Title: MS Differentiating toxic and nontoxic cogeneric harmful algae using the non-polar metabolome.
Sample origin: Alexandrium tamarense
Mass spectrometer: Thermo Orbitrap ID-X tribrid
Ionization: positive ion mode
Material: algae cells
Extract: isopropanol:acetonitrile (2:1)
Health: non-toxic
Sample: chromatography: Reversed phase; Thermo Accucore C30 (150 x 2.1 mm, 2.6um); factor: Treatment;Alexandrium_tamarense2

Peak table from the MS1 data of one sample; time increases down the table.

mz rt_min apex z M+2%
808.049 3.58 1.3e6 - -
821.270 3.58 1.2e6 - -
589.466 3.58 6.9e5 - -
809.038 3.58 6.3e5 - -
762.528 3.59 1.9e6 1 -
614.478 3.59 1.6e6 - -
615.481 3.59 1.1e6 - -
957.634 3.59 7.5e5 - -
770.593 3.59 7.4e5 - -
701.555 3.59 6.3e5 - -
173.449 3.60 1.7e6 - -
335.258 3.60 1.2e6 - -
750.528 3.60 7.6e5 1 -
631.433 3.62 3.0e6 1 -
609.451 3.62 1.3e6 1 -
654.509 3.63 2.8e6 - -
700.551 3.63 1.2e6 - -
672.520 3.63 7.9e5 1 -
602.478 3.63 6.9e5 1 -
655.493 3.63 6.5e5 - -
576.466 3.64 3.4e6 1 -
747.502 3.64 2.0e6 1 -
604.461 3.64 1.9e6 1 -
553.390 3.64 1.5e6 - -
758.614 3.64 8.8e5 1 -
748.549 3.64 8.1e5 1 -
618.513 3.65 2.9e6 1 -
774.550 3.65 1.4e6 1 -
889.576 3.65 1.3e6 1 26
1495.085 3.65 1.2e6 1 59
632.528 3.66 1.7e6 1 -
698.499 3.66 1.6e6 1 -
333.242 3.66 9.0e5 1 -
347.222 3.66 5.5e5 - -
966.682 3.67 4.0e6 1 32
635.467 3.67 3.4e6 1 13
1203.844 3.67 1.9e6 1 22
617.457 3.67 1.4e6 1 -
1291.909 3.67 1.3e6 1 45
620.489 3.67 1.1e6 - -
768.578 3.67 9.8e5 1 -
726.531 3.67 8.1e5 1 -
849.584 3.67 8.0e5 1 -
698.536 3.67 7.8e5 - -
673.423 3.67 5.7e5 - -
569.385 3.68 3.9e6 1 -
648.523 3.68 2.0e6 1 -
547.403 3.68 1.2e6 1 -
1198.889 3.68 9.3e5 1 33
1115.780 3.68 6.4e5 1 -
411.431 3.68 6.0e5 1 -
956.631 3.69 1.6e6 - -
669.449 3.69 1.1e6 1 -
914.620 3.69 1.1e6 1 34
1227.845 3.69 1.0e6 1 37
371.316 3.69 7.9e5 - -
1315.909 3.70 1.5e6 1 52
692.567 3.70 1.4e6 1 -
692.525 3.70 1.1e6 1 -
700.551 3.70 8.7e5 1 -
616.494 3.70 7.7e5 1 -
1222.889 3.70 7.0e5 1 -
940.687 3.70 6.4e5 1 27
659.467 3.71 2.9e6 1 10
858.645 3.71 2.3e6 1 -
703.505 3.71 1.9e6 1 -
697.423 3.71 1.2e6 1 -
331.227 3.71 1.1e6 1 -
641.457 3.71 1.0e6 1 -
478.389 3.71 9.7e5 1 -
385.274 3.71 6.6e5 1 -
818.578 3.71 6.4e5 1 -
749.437 3.71 5.7e5 1 -
679.491 3.71 5.5e5 - -
624.593 3.71 5.5e5 1 -
1339.908 3.72 2.2e6 1 37
924.692 3.72 1.4e6 1 29
800.595 3.72 5.6e5 - -
1149.654 3.73 1.3e6 1 20
821.588 3.73 9.7e5 - -
812.544 3.74 1.4e6 1 -
766.547 3.74 1.2e6 1 -
436.342 3.74 9.0e5 - -
1044.668 3.76 2.9e6 1 19
717.526 3.76 2.0e6 1 11
1049.623 3.76 6.4e5 1 -
799.592 3.77 2.6e6 - -
625.444 3.77 1.0e6 1 -
838.619 3.77 9.0e5 1 -
1291.908 3.77 5.8e5 1 -
650.536 3.78 1.4e6 1 -
792.563 3.78 9.3e5 1 21
937.586 3.78 8.5e5 1 -
655.504 3.78 8.2e5 1 -
922.677 3.78 5.9e5 1 -
611.467 3.79 4.6e6 1 7
627.460 3.79 2.7e6 - -
1243.909 3.79 2.1e6 1 41
335.258 3.79 8.2e5 - -
636.520 3.79 7.9e5 - -
649.423 3.79 6.2e5 - -
712.572 3.79 5.8e5 - -
593.457 3.80 1.7e6 1 -
622.504 3.80 1.7e6 1 -
349.237 3.80 1.4e6 - -
1075.638 3.80 8.9e5 - -
842.651 3.80 8.8e5 - -
834.564 3.80 7.0e5 - -
576.462 3.80 4.1e6 1 -
1433.046 3.80 1.7e6 1 -
640.494 3.80 9.0e5 - -
881.610 3.81 2.1e6 - -
687.534 3.81 9.3e5 1 -
1622.181 3.83 1.5e6 1 72
200.276 3.83 5.8e5 - -
549.488 3.83 5.6e5 - -
738.528 3.84 3.1e6 1 -
173.448 3.84 2.0e6 - -
807.083 3.84 1.7e6 - -
794.202 3.84 1.6e6 - -
808.098 3.84 1.0e6 - -
721.502 3.84 7.6e5 - -
1609.185 3.85 2.0e6 1 74
1500.169 3.85 1.2e6 1 -
1625.195 3.85 6.7e5 - -
200.277 3.86 5.6e5 - -
602.478 3.87 2.3e6 1 -
795.191 3.87 9.2e5 - -
764.544 3.88 1.5e6 - -
1481.069 3.89 2.4e6 1 74
173.449 3.89 1.9e6 - -
333.242 3.90 3.1e6 - -
768.578 3.91 2.7e6 1 -
643.472 3.91 2.4e6 - -
744.599 3.91 1.9e6 1 -
928.636 3.91 1.6e6 1 -
726.531 3.91 1.5e6 1 -
782.593 3.91 1.3e6 1 -
700.442 3.91 7.2e5 - -
676.493 3.91 6.9e5 - -
666.510 3.91 6.8e5 - -
776.546 3.91 5.8e5 - -
396.420 3.91 9.4e5 - -
385.274 3.91 9.4e5 - -
1343.940 3.92 2.2e6 1 67
622.504 3.92 2.1e6 1 42
349.237 3.92 1.7e6 - -
573.488 3.92 1.5e6 - -
627.460 3.92 1.4e6 1 -
852.677 3.92 7.9e5 1 -
768.562 3.93 2.9e6 1 10
588.499 3.93 2.5e6 1 -
726.588 3.93 1.0e6 - -
699.439 3.93 9.4e5 - -
858.646 3.93 9.1e5 1 -
570.488 3.93 8.2e5 1 -
635.503 3.93 7.7e5 1 -
705.520 3.94 1.1e6 1 -
765.539 3.94 1.0e6 1 -
745.502 3.94 6.5e5 - -
982.646 3.97 3.1e6 1 17
839.528 3.97 2.5e6 1 12
644.492 3.97 1.8e6 1 -
816.635 3.97 1.1e6 1 -
650.536 3.97 1.1e6 1 -
383.331 3.97 9.4e5 1 -
862.604 3.97 7.5e5 1 -
471.404 3.97 5.8e5 1 -
728.604 3.98 1.1e6 1 -
516.462 3.98 9.3e5 1 -
624.520 3.98 8.4e5 1 -
798.646 3.98 6.6e5 1 -
488.431 3.98 6.3e5 1 -
774.549 3.98 5.6e5 1 -
752.567 3.99 4.4e6 1 11
791.578 3.99 8.4e5 1 -
469.484 4.00 1.5e6 1 -
936.991 4.00 1.3e6 1 28
799.534 4.00 8.1e5 1 -
470.504 4.01 3.9e6 1 5
794.578 4.01 2.9e6 1 12
498.536 4.01 2.1e6 1 -
447.428 4.01 1.7e6 1 -
653.475 4.01 1.5e6 - -
624.520 4.01 8.0e5 - -
1083.904 4.01 7.9e5 1 26
522.597 4.01 7.7e5 - -
682.541 4.02 3.2e6 1 -
860.588 4.02 2.2e6 1 -
1061.922 4.02 1.9e6 1 31
815.724 4.02 1.6e6 - -
1007.873 4.02 1.2e6 1 29
882.615 4.02 1.1e6 1 -
985.891 4.02 1.3e6 1 33
637.483 4.02 1.3e6 1 -
606.509 4.02 1.2e6 - -
1035.906 4.02 7.8e5 1 -
633.449 4.03 2.6e6 1 9
561.451 4.03 2.0e6 1 8
822.586 4.03 1.2e6 1 -
